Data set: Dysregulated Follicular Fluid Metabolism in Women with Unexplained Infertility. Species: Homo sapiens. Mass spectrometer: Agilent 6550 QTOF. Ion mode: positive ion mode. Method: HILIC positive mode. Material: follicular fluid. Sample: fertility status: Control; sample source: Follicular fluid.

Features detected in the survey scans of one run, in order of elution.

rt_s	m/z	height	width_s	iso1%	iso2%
1295	271.167	1.1e3	49	-	-
1295	140.079	1.1e3	55	-	-
1299	253.034	2.3e3	73	-	-
1299	273.090	1.2e3	40	-	-
1299	312.359	1.1e3	69	-	-
1305	814.384	1.7e3	53	-	-
1305	542.820	1.4e3	76	-	-
1305	812.386	1.3e3	43	-	-
1305	272.792	1.3e3	55	-	-
1305	431.191	1.2e3	149	-	-
1305	178.139	1.2e3	45	-	-
1305	388.709	1.2e3	24	-	-
1305	390.705	1.2e3	31	-	-
1305	330.750	1.2e3	45	-	-
1305	270.795	1.2e3	33	-	-
1305	280.188	1.1e3	49	-	-
1309	114.892	1.9e3	63	-	-
1309	308.990	1.6e3	68	-	-
1309	418.169	1.5e3	63	-	-
1315	115.087	1.4e3	55	-	-
1315	330.333	1.1e3	101	-	-
1319	223.974	8.3e3	19	-	-
1319	326.896	4.6e3	19	-	-
1319	288.941	4.1e3	19	-	-
1319	366.084	3.4e3	19	-	-
1319	589.218	3.2e3	19	-	-
1319	309.033	2.9e3	23	-	-
1319	397.162	2.3e3	19	-	-
1319	352.069	2.2e3	23	-	-
1319	185.130	1.2e3	29	-	-
1325	295.021	3.8e3	29	-	-
1325	324.074	3.1e3	19	-	-
1325	224.122	2.5e3	23	-	-
1325	432.186	2.0e3	131	-	-
1325	610.179	1.1e3	47	-	-
1328	294.312	1.7e3	58	-	-
1328	605.414	1.4e3	39	-	-
1328	272.098	1.2e3	25	-	-
1328	112.111	1.2e3	33	-	-
1328	721.639	1.1e3	49	-	-
1328	153.137	1.1e3	34	-	-
1328	678.477	1.1e3	45	-	-
1334	281.149	2.1e3	137	-	-
1334	339.156	1.8e3	20	-	-
1334	561.391	1.6e3	220	-	-
1334	277.118	1.5e3	33	-	-
1334	126.055	1.0e3	45	-	-
1338	311.124	6.8e3	24	-	-
1338	380.334	1.3e3	45	-	-
1338	198.124	1.3e3	29	-	-
1344	385.175	7.9e3	29	22	-
1344	445.091	4.4e3	34	-	-
1344	401.150	2.4e3	25	-	-
1344	503.049	2.1e3	29	-	-
1344	403.104	2.0e3	29	-	-
1344	505.047	1.7e3	19	-	-
1344	443.133	1.7e3	29	-	-
1344	641.188	1.5e3	23	-	-
1344	355.365	1.5e3	34	-	-
1344	439.378	1.1e3	29	-	-
1344	371.323	9.5e2	33	-	-
1348	583.229	4.9e3	34	43	-
1348	705.314	4.4e3	19	-	-
1348	487.075	4.2e3	34	-	-
1348	489.072	3.5e3	34	-	-
1348	719.330	2.5e3	19	-	-
1348	547.030	2.4e3	29	-	-
1348	489.034	2.3e3	28	-	-
1348	389.091	1.9e3	19	-	-
1348	433.073	1.9e3	33	-	-
1348	389.134	1.8e3	19	-	-
1348	546.992	1.6e3	19	-	-
1348	563.004	1.4e3	19	-	-
1348	548.989	1.4e3	24	-	-
1348	451.220	9.5e2	19	-	-
1353	569.214	6.2e3	29	26	-
1353	473.060	5.1e3	33	-	-
1353	431.075	4.3e3	38	-	-
1353	691.298	3.9e3	19	-	-
1353	475.057	3.9e3	28	-	-
1353	531.018	2.5e3	24	-	-
1353	533.015	2.3e3	33	-	-
1353	590.973	1.6e3	28	-	-
1353	627.171	1.4e3	29	-	-
1353	648.930	1.3e3	19	-	-
1353	815.630	1.2e3	23	-	-
1357	359.102	5.9e3	23	-	-
1357	401.086	5.5e3	29	-	-
1357	555.198	2.6e3	28	-	-
1357	459.044	2.6e3	19	-	-
1357	461.043	1.6e3	19	-	-
